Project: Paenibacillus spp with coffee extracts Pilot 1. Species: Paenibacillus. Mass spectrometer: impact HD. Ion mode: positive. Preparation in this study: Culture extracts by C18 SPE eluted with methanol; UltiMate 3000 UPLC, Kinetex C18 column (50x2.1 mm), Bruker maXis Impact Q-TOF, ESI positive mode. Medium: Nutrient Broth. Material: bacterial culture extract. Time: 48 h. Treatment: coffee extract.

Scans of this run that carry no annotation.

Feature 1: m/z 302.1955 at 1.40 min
peak 70.0315 / 22
peak 84.0497 / 10
peak 86.0655 / 100
peak 87.0685 / 5
peak 110.0436 / 17
peak 116.0431 / 5
peak 120.0544 / 13
peak 129.0770 / 16
peak 130.0396 / 24
peak 136.0396 / 9
peak 146.0372 / 7
peak 156.0547 / 5
peak 159.0690 / 6
peak 169.0536 / 5
peak 170.0394 / 8
peak 188.0508 / 13
peak 189.1037 / 14
peak 199.1618 / 15

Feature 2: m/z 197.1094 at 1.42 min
peak 70.0318 / 50
peak 72.0477 / 14
peak 98.0306 / 21
peak 100.0467 / 11
peak 110.0432 / 5
peak 111.9992 / 7
peak 124.0862 / 45
peak 126.0524 / 5
peak 137.0462 / 6
peak 138.0419 / 12
peak 141.1145 / 15
peak 152.0842 / 5
peak 153.0432 / 21
peak 154.0509 / 100
peak 155.0554 / 6
peak 169.1120 / 26
peak 180.0810 / 4
peak 197.1095 / 30

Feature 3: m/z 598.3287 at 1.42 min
peak 70.0312 / 5
peak 127.0608 / 7
peak 129.0770 / 16
peak 155.0587 / 10
peak 171.0552 / 10
peak 175.0886 / 5
peak 226.1013 / 5
peak 240.1288 / 5
peak 260.1102 / 11
peak 268.1255 / 11
peak 270.1306 / 6
peak 308.1253 / 9
peak 379.2011 / 14
peak 396.2279 / 6
peak 407.1976 / 7
peak 430.1862 / 13
peak 495.3014 / 5
peak 598.3298 / 100

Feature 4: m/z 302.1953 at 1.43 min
peak 70.0313 / 16
peak 84.0492 / 14
peak 86.0653 / 100
peak 87.0691 / 5
peak 110.0430 / 14
peak 116.0434 / 3
peak 120.0536 / 8
peak 129.0761 / 11
peak 130.0396 / 30
peak 136.0402 / 9
peak 146.0360 / 8
peak 156.0539 / 4
peak 159.0692 / 6
peak 169.0555 / 5
peak 170.0388 / 8
peak 188.0515 / 10
peak 189.1038 / 14
peak 199.1620 / 10

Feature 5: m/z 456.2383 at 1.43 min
peak 70.0317 / 13
peak 107.0213 / 4
peak 110.0438 / 6
peak 127.0612 / 17
peak 129.0763 / 7
peak 136.0513 / 27
peak 155.0587 / 22
peak 169.1122 / 6
peak 171.0552 / 5
peak 183.1283 / 9
peak 187.0885 / 7
peak 195.0692 / 4
peak 197.1098 / 51
peak 198.1125 / 4
peak 233.1126 / 6
peak 244.1139 / 7
peak 261.1093 / 100
peak 262.1124 / 14

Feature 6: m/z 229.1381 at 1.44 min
peak 70.0319 / 60
peak 84.0510 / 17
peak 86.0660 / 9
peak 110.0434 / 11
peak 118.0386 / 12
peak 120.0543 / 7
peak 129.0753 / 9
peak 130.0398 / 27
peak 143.0494 / 59
peak 144.0567 / 18
peak 146.0369 / 12
peak 154.0420 / 16
peak 156.0579 / 24
peak 157.0663 / 12
peak 158.0736 / 100
peak 167.0527 / 8
peak 168.0590 / 44
peak 212.0205 / 9

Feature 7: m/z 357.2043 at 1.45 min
peak 70.0316 / 43
peak 84.0495 / 18
peak 86.0652 / 27
peak 98.9464 / 60
peak 110.0436 / 47
peak 116.9591 / 22
peak 127.0610 / 100
peak 129.0768 / 33
peak 141.0781 / 18
peak 143.0937 / 14
peak 145.0043 / 11
peak 155.0586 / 90
peak 156.0574 / 19
peak 163.0171 / 56
peak 226.1018 / 16
peak 313.0950 / 20
peak 331.1076 / 28
peak 335.0819 / 15

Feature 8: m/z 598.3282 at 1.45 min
peak 127.0605 / 8
peak 129.0769 / 14
peak 155.0588 / 12
peak 171.0557 / 11
peak 226.1022 / 6
peak 240.1278 / 6
peak 244.1136 / 8
peak 260.1099 / 8
peak 268.1245 / 12
peak 270.1313 / 6
peak 308.1238 / 9
peak 379.2013 / 16
peak 396.2263 / 7
peak 407.1971 / 9
peak 414.1927 / 5
peak 430.1873 / 12
peak 596.3147 / 6
peak 598.3290 / 100

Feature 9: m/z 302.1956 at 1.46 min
peak 70.0316 / 18
peak 84.0491 / 16
peak 86.0656 / 100
peak 87.0686 / 6
peak 110.0441 / 22
peak 112.0589 / 7
peak 120.0540 / 13
peak 129.0769 / 17
peak 130.0400 / 40
peak 136.0495 / 9
peak 146.0372 / 8
peak 156.0538 / 7
peak 159.0680 / 9
peak 169.0549 / 8
peak 170.0389 / 10
peak 188.0509 / 13
peak 189.1043 / 8
peak 199.1624 / 8

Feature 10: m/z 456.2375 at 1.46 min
peak 70.0315 / 13
peak 86.0657 / 5
peak 107.0209 / 6
peak 110.0435 / 5
peak 127.0607 / 20
peak 129.0770 / 9
peak 136.0514 / 29
peak 155.0591 / 24
peak 169.1125 / 6
peak 171.0546 / 7
peak 183.1291 / 9
peak 187.0884 / 8
peak 197.1096 / 50
peak 198.1115 / 5
peak 233.1117 / 6
peak 244.1139 / 7
peak 261.1091 / 100
peak 262.1123 / 14

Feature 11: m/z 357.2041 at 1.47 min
peak 70.0319 / 43
peak 84.0496 / 13
peak 86.0653 / 23
peak 98.9462 / 58
peak 110.0437 / 47
peak 116.9591 / 19
peak 127.0610 / 100
peak 129.0769 / 30
peak 135.0201 / 13
peak 141.0782 / 18
peak 145.0044 / 13
peak 155.0589 / 81
peak 157.1106 / 13
peak 163.0174 / 61
peak 226.1011 / 14
peak 313.0960 / 16
peak 331.1075 / 24
peak 335.0816 / 12

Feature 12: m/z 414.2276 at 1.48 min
peak 70.0321 / 43
peak 84.0499 / 17
peak 86.0656 / 33
peak 98.9457 / 29
peak 110.0438 / 55
peak 120.0546 / 34
peak 127.0611 / 100
peak 129.0773 / 35
peak 136.0511 / 56
peak 143.0943 / 29
peak 155.0588 / 84
peak 156.0550 / 48
peak 187.0874 / 53
peak 197.1095 / 26
peak 244.1138 / 22
peak 295.0864 / 15
peak 313.0964 / 28
peak 331.1076 / 50

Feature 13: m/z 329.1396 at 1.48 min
peak 70.0320 / 8
peak 72.0476 / 3
peak 84.0501 / 6
peak 86.0654 / 19
peak 103.0262 / 11
peak 110.0436 / 8
peak 116.0435 / 11
peak 120.0543 / 100
peak 121.0580 / 12
peak 129.0770 / 8
peak 136.0514 / 11
peak 146.0360 / 6
peak 159.0698 / 4
peak 165.0334 / 5
peak 185.1450 / 5
peak 188.0512 / 10
peak 229.1372 / 3

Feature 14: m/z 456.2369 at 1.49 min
peak 70.0314 / 17
peak 86.0655 / 6
peak 107.0213 / 6
peak 110.0436 / 6
peak 120.0543 / 5
peak 127.0608 / 24
peak 129.0766 / 9
peak 136.0510 / 32
peak 155.0589 / 26
peak 169.1121 / 6
peak 171.0556 / 7
peak 183.1293 / 8
peak 187.0885 / 7
peak 197.1096 / 53
peak 198.1121 / 5
peak 244.1141 / 8
peak 261.1092 / 100
peak 262.1128 / 14

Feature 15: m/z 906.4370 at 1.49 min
peak 226.1022 / 7
peak 268.1160 / 11
peak 396.1805 / 12
peak 414.1923 / 10
peak 468.2763 / 9
peak 493.2366 / 18
peak 511.2484 / 61
peak 512.2510 / 18
peak 568.2725 / 11
peak 663.3132 / 10
peak 681.3215 / 20
peak 682.3238 / 7
peak 778.3759 / 96
peak 779.3793 / 35
peak 780.3854 / 10
peak 831.4074 / 8
peak 835.3939 / 7
peak 906.4369 / 100

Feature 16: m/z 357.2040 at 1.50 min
peak 70.0315 / 41
peak 84.0498 / 13
peak 86.0657 / 26
peak 98.9460 / 54
peak 110.0437 / 44
peak 116.9589 / 15
peak 127.0610 / 100
peak 129.0766 / 30
peak 135.0195 / 20
peak 141.0780 / 19
peak 145.0049 / 14
peak 155.0586 / 78
peak 157.1109 / 13
peak 163.0170 / 75
peak 169.0761 / 14
peak 226.1009 / 12
peak 313.0961 / 19
peak 331.1070 / 22

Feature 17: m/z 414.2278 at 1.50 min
peak 70.0315 / 35
peak 84.0498 / 14
peak 86.0660 / 22
peak 98.9463 / 27
peak 110.0434 / 39
peak 120.0544 / 22
peak 127.0609 / 100
peak 129.0770 / 25
peak 136.0508 / 57
peak 143.0937 / 22
peak 155.0587 / 71
peak 156.0559 / 26
peak 169.1114 / 13
peak 187.0881 / 33
peak 197.1095 / 23
peak 295.0847 / 14
peak 313.0958 / 32
peak 331.1070 / 38

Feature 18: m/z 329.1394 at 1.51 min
peak 70.0315 / 8
peak 72.0476 / 3
peak 84.0495 / 7
peak 86.0654 / 16
peak 103.0256 / 12
peak 110.0435 / 10
peak 116.0435 / 12
peak 120.0543 / 100
peak 121.0577 / 10
peak 129.0762 / 9
peak 136.0512 / 14
peak 146.0366 / 4
peak 159.0689 / 5
peak 165.0332 / 5
peak 185.1448 / 6
peak 188.0509 / 9

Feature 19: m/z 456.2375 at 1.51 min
peak 70.0321 / 18
peak 86.0655 / 7
peak 110.0438 / 8
peak 127.0612 / 30
peak 129.0772 / 13
peak 136.0511 / 36
peak 143.0576 / 7
peak 155.0588 / 31
peak 169.1128 / 6
peak 171.0549 / 11
peak 173.0711 / 7
peak 183.1294 / 9
peak 187.0883 / 10
peak 197.1096 / 53
peak 244.1143 / 9
peak 245.0978 / 9
peak 261.1093 / 100
peak 262.1125 / 13

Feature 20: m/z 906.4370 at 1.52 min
peak 155.0588 / 6
peak 244.1129 / 7
peak 268.1159 / 10
peak 396.1789 / 8
peak 414.1933 / 9
peak 493.2363 / 17
peak 511.2479 / 69
peak 512.2497 / 19
peak 568.2709 / 11
peak 663.3124 / 11
peak 681.3196 / 21
peak 682.3206 / 8
peak 778.3759 / 100
peak 779.3799 / 39
peak 780.3783 / 9
peak 831.4014 / 6
peak 835.3965 / 7
peak 906.4349 / 97

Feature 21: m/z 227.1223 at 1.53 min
peak 68.0158 / 13
peak 70.0317 / 14
peak 84.0505 / 7
peak 86.0294 / 51
peak 86.0660 / 36
peak 114.0273 / 38
peak 114.0641 / 14
peak 136.0877 / 42
peak 143.0525 / 10
peak 153.0419 / 8
peak 153.1156 / 30
peak 158.0090 / 7
peak 158.0753 / 7
peak 169.0409 / 10
peak 170.0475 / 100
peak 171.0532 / 11
peak 199.1255 / 40
peak 227.1231 / 58

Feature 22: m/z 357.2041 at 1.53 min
peak 70.0318 / 31
peak 84.0491 / 15
peak 86.0659 / 20
peak 98.9463 / 39
peak 110.0435 / 39
peak 116.9591 / 15
peak 127.0610 / 86
peak 129.0774 / 23
peak 135.0195 / 24
peak 141.0784 / 14
peak 145.0047 / 17
peak 155.0587 / 78
peak 157.1108 / 13
peak 163.0173 / 100
peak 169.0757 / 12
peak 226.1026 / 14
peak 313.0962 / 16
peak 331.1085 / 20

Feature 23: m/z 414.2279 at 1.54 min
peak 70.0315 / 59
peak 84.0498 / 18
peak 86.0655 / 40
peak 98.9469 / 22
peak 110.0438 / 43
peak 120.0542 / 22
peak 127.0606 / 98
peak 129.0764 / 35
peak 136.0511 / 77
peak 143.0943 / 19
peak 155.0591 / 100
peak 156.0563 / 21
peak 175.0972 / 16
peak 187.0878 / 29
peak 197.1094 / 26
peak 226.1030 / 17
peak 313.0954 / 32
peak 331.1082 / 45

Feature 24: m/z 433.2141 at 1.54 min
peak 70.0320 / 23
peak 84.0499 / 15
peak 86.0656 / 19
peak 110.0431 / 20
peak 112.0594 / 16
peak 116.0431 / 28
peak 120.0545 / 100
peak 127.0608 / 20
peak 129.0766 / 26
peak 155.0594 / 17
peak 158.0701 / 61
peak 171.0556 / 14
peak 175.0982 / 42
peak 197.1100 / 12
peak 231.0969 / 73
peak 232.1003 / 15
peak 305.1499 / 13
peak 433.2131 / 82

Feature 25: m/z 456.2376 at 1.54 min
peak 70.0316 / 28
peak 86.0654 / 13
peak 110.0436 / 11
peak 127.0610 / 52
peak 129.0767 / 20
peak 136.0512 / 39
peak 143.0573 / 11
peak 155.0589 / 46
peak 171.0542 / 20
peak 173.0714 / 11
peak 187.0881 / 14
peak 197.1098 / 52
peak 227.1224 / 37
peak 244.1141 / 11
peak 245.0981 / 13
peak 261.1090 / 100
peak 262.1120 / 13
peak 302.1582 / 11

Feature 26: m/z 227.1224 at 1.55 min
peak 68.0157 / 14
peak 70.0316 / 7
peak 86.0294 / 51
peak 86.0654 / 32
peak 114.0279 / 31
peak 114.0642 / 11
peak 126.0172 / 6
peak 136.0873 / 39
peak 143.0556 / 8
peak 153.0412 / 5
peak 153.1156 / 26
peak 154.0987 / 5
peak 169.0402 / 9
peak 170.0472 / 100
peak 171.0525 / 8
peak 181.1132 / 5
peak 199.1252 / 32
peak 227.1223 / 49

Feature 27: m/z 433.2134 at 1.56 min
peak 70.0316 / 20
peak 86.0655 / 18
peak 110.0436 / 18
peak 112.0594 / 15
peak 115.0595 / 12
peak 116.0439 / 25
peak 120.0544 / 96
peak 127.0615 / 17
peak 129.0767 / 30
peak 155.0588 / 17
peak 158.0697 / 55
peak 175.0978 / 42
peak 186.0716 / 12
peak 190.0778 / 12
peak 231.0964 / 77
peak 232.0996 / 13
peak 305.1482 / 15
peak 433.2127 / 100

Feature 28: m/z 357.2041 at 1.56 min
peak 70.0316 / 34
peak 84.0496 / 14
peak 86.0656 / 24
peak 98.9459 / 42
peak 110.0434 / 34
peak 116.9587 / 18
peak 127.0610 / 72
peak 129.0765 / 24
peak 135.0192 / 24
peak 141.0784 / 14
peak 145.0049 / 20
peak 155.0588 / 58
peak 156.0572 / 11
peak 157.1112 / 16
peak 163.0170 / 100
peak 169.0757 / 13
peak 313.0934 / 14
peak 331.1074 / 19

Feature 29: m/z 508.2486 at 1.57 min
peak 70.0318 / 12
peak 86.0656 / 13
peak 110.0437 / 100
peak 120.0545 / 13
peak 127.0610 / 16
peak 129.0767 / 32
peak 136.0516 / 17
peak 155.0584 / 16
peak 169.1124 / 10
peak 197.1095 / 12
peak 209.0849 / 12
peak 213.1061 / 25
peak 227.0979 / 51
peak 310.1645 / 20
peak 391.2011 / 28
peak 407.2216 / 14
peak 419.1971 / 14
peak 508.2486 / 32

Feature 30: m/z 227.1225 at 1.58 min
peak 68.0160 / 16
peak 86.0291 / 51
peak 86.0656 / 38
peak 98.0186 / 5
peak 114.0276 / 30
peak 114.0642 / 11
peak 125.0446 / 6
peak 126.0162 / 5
peak 136.0873 / 37
peak 153.1155 / 23
peak 154.1006 / 5
peak 169.0393 / 12
peak 170.0470 / 100
peak 171.0520 / 10
peak 181.1125 / 6
peak 199.1249 / 33
peak 210.0934 / 5
peak 227.1228 / 49
